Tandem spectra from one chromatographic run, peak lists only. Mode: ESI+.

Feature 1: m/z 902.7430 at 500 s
573.4855=4
587.4642=4
611.4618=7
640.5975=15
764.5889=30
803.6886=7
823.6633=100
849.6934=5
867.7030=18
902.7369=80

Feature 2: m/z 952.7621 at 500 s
575.5021=10
611.4632=8
613.4797=7
764.5910=10
823.6628=36
849.6923=8
867.7009=28
899.7059=6
902.7363=100
917.7199=12

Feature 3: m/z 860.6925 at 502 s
184.0721=14
561.4128=4
719.5551=14
742.6303=5
799.6429=4
802.6764=3
816.6684=100
860.7008=18

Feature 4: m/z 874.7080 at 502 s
184.0722=14
547.4685=12
561.4058=8
577.4429=13
629.4721=23
719.5560=12
802.6810=8
816.6660=100
857.6784=6
860.6928=43

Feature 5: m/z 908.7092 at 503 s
184.0727=8
873.6915=13
876.6813=100
908.7051=49

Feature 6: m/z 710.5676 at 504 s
243.2081=3
293.2089=6
333.2059=13
369.3511=100
370.3548=6
661.5521=14
696.5933=38
701.5446=92

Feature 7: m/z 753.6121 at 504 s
59.0630=10
333.1983=5
369.3500=100
370.3539=17
661.5544=9
696.5890=11
701.5425=37
714.5989=40
737.6141=41
753.6184=39

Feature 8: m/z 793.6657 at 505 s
369.3519=100
370.3551=19
371.3566=5
696.5940=22
701.5471=42
710.5742=8
714.6009=47
737.6154=49
753.6115=60
793.6724=30

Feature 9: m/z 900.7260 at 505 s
369.3513=37
573.4841=11
603.4586=10
629.4760=16
701.5462=17
714.6010=25
737.6146=24
753.6135=28
793.6766=14
900.7155=100

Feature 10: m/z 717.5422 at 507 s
184.0730=4
262.2517=6
309.2063=6
369.3515=100
550.6259=35
616.6010=27
634.6113=6
677.5477=5
712.5867=38
717.5408=53

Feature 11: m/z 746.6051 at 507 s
184.0722=20
369.3500=97
370.3542=8
550.6268=32
616.6021=25
629.4868=11
634.6263=8
712.5865=35
717.5411=100
746.6050=69

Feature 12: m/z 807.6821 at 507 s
59.0624=11
184.0732=19
369.3509=59
550.6260=19
616.6021=11
712.5896=24
717.5386=51
717.6008=9
746.6026=74
807.6799=100

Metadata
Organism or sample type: Homo sapiens
Material: plasma
Study: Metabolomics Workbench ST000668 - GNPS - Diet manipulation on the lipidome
